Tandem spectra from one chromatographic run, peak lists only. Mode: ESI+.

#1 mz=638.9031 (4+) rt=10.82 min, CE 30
m/z	Relative intensity
177.112	1000
199.125	323
221.139	560
229.652	222
243.152	225
251.665	202
265.164	145
270.840	121
273.678	151
295.691	115
630.392	116
630.641	195
630.893	130
634.649	295
634.898	578
635.148	346
635.396	201
638.904	139

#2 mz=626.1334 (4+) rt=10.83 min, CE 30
m/z	Relative intensity
175.097	102
177.112	1000
178.115	68
190.120	76
199.125	434
199.627	83
207.639	70
221.139	613
221.640	110
229.652	102
243.152	283
251.665	81
265.165	233
270.840	102
283.175	109
300.191	70
309.191	86
327.201	84

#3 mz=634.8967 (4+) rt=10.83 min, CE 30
m/z	Relative intensity
177.112	563
193.050	289
199.125	189
207.638	64
221.139	310
221.639	65
229.652	117
237.076	1000
238.079	153
243.151	127
251.665	97
265.165	88
273.678	84
281.102	109
283.175	77
295.692	71
629.387	66
629.721	68

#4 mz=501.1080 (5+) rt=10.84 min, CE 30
m/z	Relative intensity
175.096	82
177.112	1000
178.116	70
190.120	79
199.125	394
199.627	89
221.139	518
221.640	99
229.652	66
243.152	217
243.653	52
251.665	47
265.165	170
283.175	110
309.190	49
327.201	77
371.227	74
415.252	63

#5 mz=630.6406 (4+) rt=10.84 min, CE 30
m/z	Relative intensity
175.096	115
177.112	1000
199.125	352
207.639	120
221.139	589
221.640	97
229.652	185
237.076	115
243.152	264
251.665	197
265.165	173
270.841	88
273.678	124
283.175	117
285.515	120
325.128	106
627.136	91
627.387	119

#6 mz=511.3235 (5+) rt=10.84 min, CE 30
m/z	Relative intensity
177.112	1000
178.115	86
190.120	83
199.125	378
199.627	85
207.639	105
221.139	687
221.640	92
229.652	183
243.152	261
251.665	227
265.165	224
270.840	108
273.678	149
283.175	134
285.516	131
295.691	114
300.192	116

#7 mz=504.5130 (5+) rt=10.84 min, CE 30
m/z	Relative intensity
175.097	85
177.112	1000
178.116	75
190.120	92
199.125	380
199.627	87
207.639	69
221.139	602
221.640	115
229.652	137
243.152	343
251.665	110
256.165	61
265.165	162
273.678	68
283.175	121
309.191	65
327.200	69

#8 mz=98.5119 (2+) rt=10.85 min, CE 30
m/z	Relative intensity
55.055	181
57.935	212
67.802	192
67.806	556
70.066	210
71.859	71
72.938	130
79.054	243
81.070	1000
83.933	72
87.004	216
88.004	117
90.947	106
96.349	73
97.010	91
113.964	251
116.972	93
131.974	151

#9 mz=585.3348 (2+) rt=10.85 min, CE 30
m/z	Relative intensity
87.044	236
88.023	146
89.060	892
103.039	140
110.036	1000
110.538	88
133.086	583
149.023	104
177.112	221
193.049	263
237.076	148
281.102	257
325.128	181
369.154	125
391.712	89
568.309	95
576.823	187
577.321	86

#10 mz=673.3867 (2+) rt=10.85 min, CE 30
m/z	Relative intensity
110.036	188
133.086	373
149.023	204
177.112	131
193.049	745
194.053	55
221.138	58
229.652	34
237.076	1000
238.079	84
281.102	76
325.129	50
369.154	50
655.869	50
664.874	125
665.375	67
673.388	275
1092.671	84

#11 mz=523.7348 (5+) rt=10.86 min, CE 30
m/z	Relative intensity
199.125	648
207.638	154
221.139	1000
221.641	166
229.652	279
243.152	383
251.665	255
265.164	248
273.678	192
283.175	164
285.516	150
295.691	170
300.191	157
317.704	172
516.725	178
516.924	306
517.126	255
591.365	158

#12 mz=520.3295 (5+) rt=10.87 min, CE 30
m/z	Relative intensity
190.120	137
199.125	741
199.627	137
207.639	166
221.139	1000
221.640	166
229.652	393
243.152	436
251.665	290
265.165	349
270.840	223
273.678	236
283.175	164
285.516	235
295.691	158
300.191	229
309.191	152
314.866	159

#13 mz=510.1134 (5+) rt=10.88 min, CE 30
m/z	Relative intensity
175.097	88
177.112	1000
177.614	79
178.115	69
190.120	90
199.125	491
199.627	80
221.139	606
221.640	81
229.652	58
243.152	268
265.165	172
283.175	108
327.202	98
353.217	57
371.228	66
415.256	63
503.307	57

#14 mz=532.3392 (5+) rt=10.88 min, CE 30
m/z	Relative intensity
199.125	657
199.627	156
207.639	205
221.139	1000
221.641	174
229.652	314
243.152	411
251.665	262
265.165	298
273.678	198
283.175	184
295.691	196
300.191	179
317.705	183
353.217	162
525.529	204
525.731	370
525.930	243

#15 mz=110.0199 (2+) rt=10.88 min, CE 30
m/z	Relative intensity
51.669	844
70.616	826
75.547	947
106.923	995
120.649	959
141.655	927
183.754	1000

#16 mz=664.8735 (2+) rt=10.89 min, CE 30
m/z	Relative intensity
102.068	32
110.036	228
117.055	66
117.091	30
133.086	365
149.024	140
177.112	133
193.050	378
199.125	31
221.139	62
229.652	30
237.076	1000
238.079	81
251.665	29
281.102	130
325.129	40
369.155	33
1092.673	52

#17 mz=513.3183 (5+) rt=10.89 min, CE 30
m/z	Relative intensity
177.112	1000
190.120	73
199.125	390
199.627	71
221.139	541
221.641	85
229.652	144
243.152	296
243.654	72
251.665	87
265.165	191
270.841	70
273.677	82
283.175	90
285.516	66
287.178	71
309.192	74
327.201	70

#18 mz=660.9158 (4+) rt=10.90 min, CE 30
m/z	Relative intensity
199.125	365
221.139	564
229.652	281
243.152	229
251.665	264
265.165	151
273.678	202
285.516	127
300.191	135
652.407	133
652.654	286
652.905	177
656.663	548
656.911	1000
657.162	566
657.412	336
657.661	140
660.920	362

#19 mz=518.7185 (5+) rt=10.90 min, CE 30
m/z	Relative intensity
178.115	120
190.120	146
199.125	717
199.627	105
219.123	94
221.139	1000
221.640	164
229.652	102
243.152	433
243.653	91
265.165	326
283.175	200
309.192	151
327.202	145
353.217	82
371.228	128
415.255	99
503.308	85

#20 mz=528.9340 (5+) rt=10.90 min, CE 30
m/z	Relative intensity
199.125	597
207.639	203
221.139	1000
221.641	177
229.652	285
243.152	461
243.654	137
251.665	236
256.165	127
265.165	210
270.840	160
273.678	221
283.175	168
285.516	180
300.191	135
309.191	133
317.705	119
327.202	123

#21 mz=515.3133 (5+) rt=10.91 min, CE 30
m/z	Relative intensity
177.112	1000
177.614	58
178.116	70
190.120	81
199.125	360
199.627	104
221.139	496
221.641	71
239.149	42
243.152	126
265.165	100
283.175	107
309.191	54
327.201	93
371.229	74
415.252	58
459.280	46
547.330	44

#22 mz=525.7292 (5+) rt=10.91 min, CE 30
m/z	Relative intensity
199.126	703
199.627	141
207.638	141
221.139	1000
221.641	144
229.653	233
243.152	461
251.665	195
256.164	134
265.165	341
270.840	132
273.678	162
283.176	184
285.516	134
295.691	141
309.191	148
327.201	113
397.244	97

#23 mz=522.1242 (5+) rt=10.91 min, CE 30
m/z	Relative intensity
199.125	619
199.627	141
207.639	143
221.139	1000
221.640	183
229.652	195
243.152	531
243.653	118
251.665	176
265.165	340
270.840	140
283.176	169
309.190	118
327.202	116
337.253	160
469.306	248
487.318	175
505.330	113

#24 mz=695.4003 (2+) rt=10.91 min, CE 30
m/z	Relative intensity
110.036	184
133.086	342
149.023	206
177.112	125
193.050	699
194.053	51
221.139	55
229.652	44
237.076	1000
238.079	85
281.102	87
325.129	56
369.155	61
677.882	47
686.888	142
687.389	60
695.401	328
1136.702	68

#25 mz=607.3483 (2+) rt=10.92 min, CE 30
m/z	Relative intensity
87.044	225
88.023	142
89.060	907
103.039	120
110.036	1000
110.538	105
133.086	688
149.023	130
177.112	234
193.049	248
237.076	163
281.102	304
325.128	206
369.155	115
369.698	82
391.712	92
598.835	211
607.353	90

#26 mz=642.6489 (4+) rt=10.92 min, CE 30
m/z	Relative intensity
177.112	1000
193.050	312
199.125	349
221.139	544
229.652	191
237.076	384
243.151	207
251.664	183
265.164	155
273.678	138
281.102	184
325.128	210
369.153	133
638.142	277
638.393	548
638.643	355
638.896	146
642.649	487

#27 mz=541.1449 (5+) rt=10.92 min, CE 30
m/z	Relative intensity
199.125	613
207.639	171
221.139	1000
221.640	184
229.652	268
243.152	428
251.665	276
265.165	264
270.840	172
273.678	190
283.175	179
295.691	160
300.191	184
534.335	169
534.536	330
534.737	254
534.937	163
635.392	156

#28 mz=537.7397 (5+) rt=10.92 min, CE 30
m/z	Relative intensity
199.125	595
199.627	138
207.639	174
221.139	1000
221.640	159
229.652	350
243.152	410
243.654	139
251.665	345
265.165	281
270.841	150
273.678	215
283.175	178
285.516	213
295.692	190
300.192	150
309.191	160
353.217	143

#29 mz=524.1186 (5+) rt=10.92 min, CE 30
m/z	Relative intensity
190.120	208
199.125	881
199.627	201
221.139	1000
221.640	149
239.149	92
243.152	362
243.652	117
265.165	271
283.175	259
309.190	125
327.202	182
371.228	168
415.253	144
459.278	101
503.304	91
547.334	83
635.388	78

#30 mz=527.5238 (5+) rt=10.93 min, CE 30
m/z	Relative intensity
190.120	148
199.125	862
199.627	137
207.639	91
221.139	1000
221.640	148
229.652	146
243.152	383
243.654	117
251.665	119
265.165	286
283.175	213
309.192	112
327.202	146
353.217	79
371.227	127
415.254	144
459.281	95

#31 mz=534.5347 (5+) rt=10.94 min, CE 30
m/z	Relative intensity
190.120	137
199.125	667
199.627	184
221.139	1000
221.641	146
229.652	289
237.076	197
243.152	433
251.665	288
265.164	291
270.840	147
273.678	196
283.175	178
285.515	209
295.691	131
300.191	167
309.191	127
353.218	128

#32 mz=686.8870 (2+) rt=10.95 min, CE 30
m/z	Relative intensity
102.068	30
110.036	235
110.538	26
117.091	29
131.070	26
133.086	313
149.023	141
177.112	102
193.050	387
194.053	32
221.139	53
229.652	27
237.076	1000
238.079	85
281.102	128
325.128	49
369.155	53
1136.701	58

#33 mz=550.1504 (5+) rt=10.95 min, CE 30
m/z	Relative intensity
199.125	647
221.138	1000
221.640	165
229.652	318
243.152	402
251.665	233
265.164	285
273.678	183
283.175	183
285.516	165
295.692	168
300.191	186
305.867	156
314.867	158
317.704	160
543.141	272
543.340	336
543.542	257

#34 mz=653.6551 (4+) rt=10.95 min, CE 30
m/z	Relative intensity
199.125	413
207.638	198
221.139	903
229.652	276
237.076	169
243.152	303
265.165	250
273.677	168
283.175	196
325.202	171
645.140	278
649.151	553
649.400	1000
649.649	549
649.899	242
650.151	168
653.656	892
806.824	231

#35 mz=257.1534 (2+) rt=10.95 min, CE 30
m/z	Relative intensity
55.055	199
60.081	275
67.055	211
69.070	267
81.070	297
85.029	1000
88.039	350
95.085	272
105.070	128
107.049	161
109.101	121
144.102	143
147.588	295
154.596	325
161.604	204
162.113	577
168.612	258
175.620	105

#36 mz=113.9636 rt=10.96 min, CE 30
m/z	Relative intensity
50.012	159
60.949	184
90.005	206
97.346	189
97.426	1000
104.383	161

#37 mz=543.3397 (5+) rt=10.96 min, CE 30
m/z	Relative intensity
190.120	130
199.125	629
199.627	147
207.639	152
221.139	1000
221.640	132
229.652	261
243.152	428
251.665	218
265.165	309
270.840	172
273.678	183
283.175	147
285.516	158
300.191	108
309.191	151
317.704	104
327.202	117

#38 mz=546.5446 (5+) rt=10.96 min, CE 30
m/z	Relative intensity
190.120	120
199.125	600
199.627	141
207.639	186
221.139	1000
221.640	143
229.652	277
243.152	405
251.665	319
256.164	135
265.164	277
270.840	174
273.678	205
283.175	180
285.515	185
295.691	149
300.191	187
309.191	124

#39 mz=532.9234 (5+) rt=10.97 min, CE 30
m/z	Relative intensity
190.120	173
199.125	934
199.627	134
207.065	277
219.123	93
221.139	1000
221.641	163
237.076	96
239.149	91
243.152	377
243.654	94
265.165	269
283.176	250
309.192	110
327.202	175
371.227	137
415.254	131
459.280	98

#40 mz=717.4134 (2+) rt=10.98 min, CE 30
m/z	Relative intensity
110.036	180
133.086	296
149.023	153
177.112	96
193.050	434
194.053	33
221.139	39
237.076	1000
238.079	102
251.665	33
281.102	83
325.128	46
369.155	57
699.895	52
708.901	107
709.402	64
717.414	315
1180.728	65

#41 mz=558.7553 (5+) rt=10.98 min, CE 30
m/z	Relative intensity
199.125	701
207.638	158
221.139	1000
229.652	307
243.151	364
251.665	270
265.164	251
273.678	225
283.175	168
295.691	193
317.705	204
551.946	170
552.146	382
552.346	265
552.545	185
555.551	254
555.753	158
635.392	161

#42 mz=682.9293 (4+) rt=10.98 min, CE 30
m/z	Relative intensity
199.125	409
221.139	632
229.652	282
243.152	224
251.665	308
265.165	195
273.678	194
283.174	150
295.692	157
674.667	265
674.919	160
678.676	479
678.924	1000
679.174	613
679.423	195
682.936	358
816.839	148
831.521	144

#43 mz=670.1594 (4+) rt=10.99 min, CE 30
m/z	Relative intensity
190.120	179
199.125	767
199.627	153
207.639	128
219.123	108
221.139	1000
221.640	168
229.652	198
243.152	441
251.665	177
256.164	133
265.164	332
270.840	121
273.678	119
283.175	166
295.691	105
309.191	125
353.217	126

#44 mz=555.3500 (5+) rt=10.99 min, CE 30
m/z	Relative intensity
199.125	627
207.638	161
221.139	1000
221.640	175
229.652	296
243.152	400
251.665	301
265.165	324
270.840	150
273.678	217
283.175	168
285.516	193
295.691	168
300.192	157
314.866	120
317.705	135
327.201	125
552.145	122

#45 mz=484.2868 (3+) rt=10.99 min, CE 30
m/z	Relative intensity
102.068	66
110.036	210
124.080	49
133.086	456
149.023	328
177.112	199
193.050	816
194.053	79
199.125	49
221.138	61
237.076	1000
238.079	125
281.103	69
590.863	51
612.879	60
621.393	44
717.412	90
717.922	62

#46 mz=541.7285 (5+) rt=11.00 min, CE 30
m/z	Relative intensity
190.120	166
199.125	824
199.627	162
219.123	82
221.139	1000
221.640	159
239.149	91
243.151	411
243.653	81
265.165	284
283.175	251
309.190	99
327.202	189
371.228	141
415.253	145
459.280	107
503.307	83
547.331	75

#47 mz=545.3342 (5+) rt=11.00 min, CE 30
m/z	Relative intensity
190.120	166
199.125	810
199.627	129
207.638	111
221.139	1000
221.640	177
229.652	108
243.152	468
243.653	107
251.665	128
265.164	291
273.678	88
283.175	180
309.191	145
327.202	159
353.218	94
371.228	107
415.254	119

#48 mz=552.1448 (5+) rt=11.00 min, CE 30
m/z	Relative intensity
199.125	643
199.627	158
207.065	381
207.639	171
208.069	261
209.071	188
221.139	1000
229.652	312
243.152	466
251.665	231
265.165	331
270.840	170
273.678	162
283.175	189
285.516	137
295.692	150
309.191	155
535.264	162

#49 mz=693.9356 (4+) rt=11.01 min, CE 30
m/z	Relative intensity
193.050	547
199.125	473
221.139	824
229.652	246
237.076	795
243.152	348
251.664	295
273.678	271
281.103	265
325.128	302
685.428	198
685.678	201
686.888	206
689.680	735
689.931	1000
690.181	718
690.430	269
693.938	468

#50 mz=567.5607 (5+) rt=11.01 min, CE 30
m/z	Relative intensity
199.125	616
207.639	221
221.139	1000
229.652	343
243.152	370
251.665	299
265.165	257
273.678	280
283.176	182
285.516	194
295.691	190
300.191	193
560.753	275
560.952	503
561.152	417
561.351	212
564.357	419
564.557	298

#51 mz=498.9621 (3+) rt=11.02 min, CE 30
m/z	Relative intensity
110.036	154
124.081	52
133.086	445
149.023	331
177.112	190
193.050	1000
194.053	101
221.139	76
229.652	41
237.076	750
238.080	97
251.665	46
281.102	54
325.127	41
634.893	44
643.411	49
739.426	72
739.931	57

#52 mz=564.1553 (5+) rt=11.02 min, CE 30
m/z	Relative intensity
199.125	667
199.627	146
207.639	203
221.139	1000
221.640	167
229.652	380
243.151	423
251.664	347
265.165	317
270.840	191
273.678	244
283.175	175
285.515	209
295.691	181
300.191	157
309.191	151
317.705	180
353.217	139

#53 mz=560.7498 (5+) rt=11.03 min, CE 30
m/z	Relative intensity
199.125	661
199.627	124
207.639	201
221.139	1000
221.640	150
229.652	320
243.152	383
243.652	117
251.664	243
256.164	115
265.165	301
270.840	145
273.678	173
283.175	195
285.516	181
300.191	119
309.192	134
327.201	119

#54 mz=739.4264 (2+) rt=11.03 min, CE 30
m/z	Relative intensity
110.036	189
133.086	293
149.023	163
177.112	102
193.049	435
194.053	28
221.138	38
237.076	1000
238.079	86
251.665	27
281.102	95
325.128	51
369.154	55
721.909	49
730.914	93
731.415	59
739.427	347
1224.753	56

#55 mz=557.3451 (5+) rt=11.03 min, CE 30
m/z	Relative intensity
199.125	724
199.627	135
207.639	140
221.138	1000
221.640	185
229.652	226
243.152	552
243.654	117
251.665	192
256.165	127
265.165	357
270.840	175
273.678	149
283.175	147
285.515	135
300.190	130
309.192	140
353.217	142

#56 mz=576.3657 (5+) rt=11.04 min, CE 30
m/z	Relative intensity
199.125	659
207.639	174
221.139	1000
221.640	171
229.652	263
243.152	376
251.664	262
265.164	192
273.678	195
283.175	171
569.558	285
569.758	441
569.957	490
570.157	321
572.963	181
573.163	431
573.362	408
573.562	238

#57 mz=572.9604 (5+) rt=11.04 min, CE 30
m/z	Relative intensity
199.125	706
199.627	170
207.639	153
221.139	1000
229.652	424
243.152	424
251.665	335
265.165	341
270.840	197
273.678	325
283.176	192
285.516	196
295.691	242
300.192	149
309.191	144
314.867	142
317.705	167
353.218	144

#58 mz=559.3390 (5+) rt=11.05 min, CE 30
m/z	Relative intensity
197.626	78
199.125	799
199.627	172
219.123	81
221.139	1000
221.641	177
239.149	79
243.152	316
243.653	95
265.165	267
283.175	220
309.191	111
327.201	160
353.217	73
371.227	145
415.254	122
459.281	83
547.335	79

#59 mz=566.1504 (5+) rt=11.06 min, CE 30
m/z	Relative intensity
199.125	676
199.627	134
207.640	120
221.139	1000
221.640	198
229.652	231
243.152	406
251.665	214
256.165	105
265.165	351
270.840	186
273.678	159
283.176	159
285.515	167
300.191	131
309.192	140
327.202	134
353.217	106

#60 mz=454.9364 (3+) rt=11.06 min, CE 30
m/z	Relative intensity
110.036	1000
110.538	126
133.086	381
149.024	107
176.076	86
177.112	149
193.050	197
198.089	52
221.138	75
237.076	90
251.120	83
273.133	133
281.102	196
295.147	147
317.160	83
325.129	188
369.155	154
413.181	87

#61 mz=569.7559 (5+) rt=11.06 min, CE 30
m/z	Relative intensity
199.125	588
199.627	147
207.638	212
221.139	1000
221.640	160
229.652	282
243.152	493
251.664	308
256.165	138
265.165	318
270.840	199
273.678	189
283.176	191
285.516	167
295.692	162
300.191	158
314.866	150
567.151	154

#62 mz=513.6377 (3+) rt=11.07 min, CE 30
m/z	Relative intensity
110.036	178
124.081	45
133.086	447
149.023	327
177.112	208
193.049	931
194.053	95
221.138	78
237.076	1000
238.079	124
281.102	58
634.892	60
635.393	58
643.407	78
656.906	46
665.419	80
761.443	63
761.941	62

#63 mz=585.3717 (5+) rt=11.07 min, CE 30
m/z	Relative intensity
207.639	150
221.138	1000
229.652	283
243.151	366
251.665	252
265.164	242
273.678	193
283.175	173
295.691	169
317.704	151
578.362	223
578.562	548
578.761	431
578.962	173
581.767	219
581.967	411
582.167	316
582.367	199

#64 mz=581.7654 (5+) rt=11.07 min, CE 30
m/z	Relative intensity
207.639	177
221.138	1000
221.640	204
229.652	326
243.152	421
251.665	305
265.165	305
270.840	212
273.678	259
283.175	204
285.515	149
295.691	179
314.866	186
317.705	133
320.541	133
327.201	144
353.217	135
578.562	135

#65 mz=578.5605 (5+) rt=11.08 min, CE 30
m/z	Relative intensity
199.125	657
199.627	128
207.639	169
221.139	1000
221.641	164
229.652	307
243.151	474
251.665	250
256.165	133
265.165	261
270.841	169
273.678	220
283.175	198
285.516	191
295.691	139
300.192	155
309.191	157
353.218	146

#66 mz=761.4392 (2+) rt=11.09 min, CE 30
m/z	Relative intensity
110.036	212
133.086	327
149.024	155
177.112	118
193.050	412
221.138	42
229.652	37
237.076	1000
238.079	83
281.102	174
325.128	68
369.155	53
743.923	46
744.422	33
752.927	128
753.430	68
761.441	446
1268.781	52

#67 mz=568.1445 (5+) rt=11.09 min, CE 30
m/z	Relative intensity
199.125	853
199.627	165
221.139	1000
221.640	202
222.141	78
229.651	111
243.152	358
243.654	121
250.489	97
251.665	107
265.165	252
283.175	263
309.190	103
327.202	182
353.217	79
371.228	118
415.256	104
459.281	85

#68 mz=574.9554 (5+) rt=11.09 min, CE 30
m/z	Relative intensity
199.126	605
199.627	104
207.639	171
221.139	1000
221.641	131
229.652	289
243.152	520
243.653	103
251.665	192
265.165	296
270.840	156
273.678	174
283.176	227
285.516	160
295.692	106
309.192	144
327.202	137
353.217	113

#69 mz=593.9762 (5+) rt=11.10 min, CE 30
m/z	Relative intensity
207.065	1000
221.139	534
229.652	151
243.152	199
251.665	136
265.165	136
283.175	98
295.692	110
577.286	256
587.167	139
587.367	258
587.568	214
587.767	130
590.572	159
590.773	340
590.972	224
591.173	112
591.370	97

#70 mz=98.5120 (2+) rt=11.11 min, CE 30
m/z	Relative intensity
57.935	272
67.795	397
67.799	605
70.066	200
71.050	204
79.055	352
81.070	1000
85.728	112
87.004	363
88.004	114
88.395	101
90.948	119
97.009	161
113.964	156
131.975	186
142.352	119
156.398	102
194.690	111

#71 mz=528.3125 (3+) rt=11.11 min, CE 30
m/z	Relative intensity
110.036	155
133.086	410
149.023	263
177.112	176
193.050	757
194.053	78
199.125	48
221.139	71
229.652	40
237.076	1000
238.079	124
251.665	40
281.102	56
656.906	87
665.420	91
665.922	50
687.431	43
783.452	44

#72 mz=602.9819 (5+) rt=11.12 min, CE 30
m/z	Relative intensity
207.639	152
221.139	1000
221.640	164
229.652	279
243.152	330
251.665	263
265.165	224
273.678	229
317.705	159
595.972	231
596.173	477
596.373	451
596.574	208
599.377	301
599.578	676
599.778	582
599.978	246
602.984	165

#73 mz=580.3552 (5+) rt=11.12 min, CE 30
m/z	Relative intensity
199.125	707
199.627	107
219.123	105
221.139	1000
221.640	169
229.651	129
239.149	115
243.152	399
251.665	132
265.165	322
270.840	119
283.175	191
309.191	130
327.201	127
337.253	223
394.275	206
412.285	115
509.338	165

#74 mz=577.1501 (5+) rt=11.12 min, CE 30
m/z	Relative intensity
199.125	262
199.627	62
207.065	1000
208.069	45
221.139	349
221.640	51
229.652	43
237.076	31
239.149	31
243.152	100
251.664	29
265.165	117
283.175	74
309.192	32
327.200	48
353.217	30
371.227	36
415.254	32

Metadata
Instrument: Thermo Scientific Q Exactive Plus
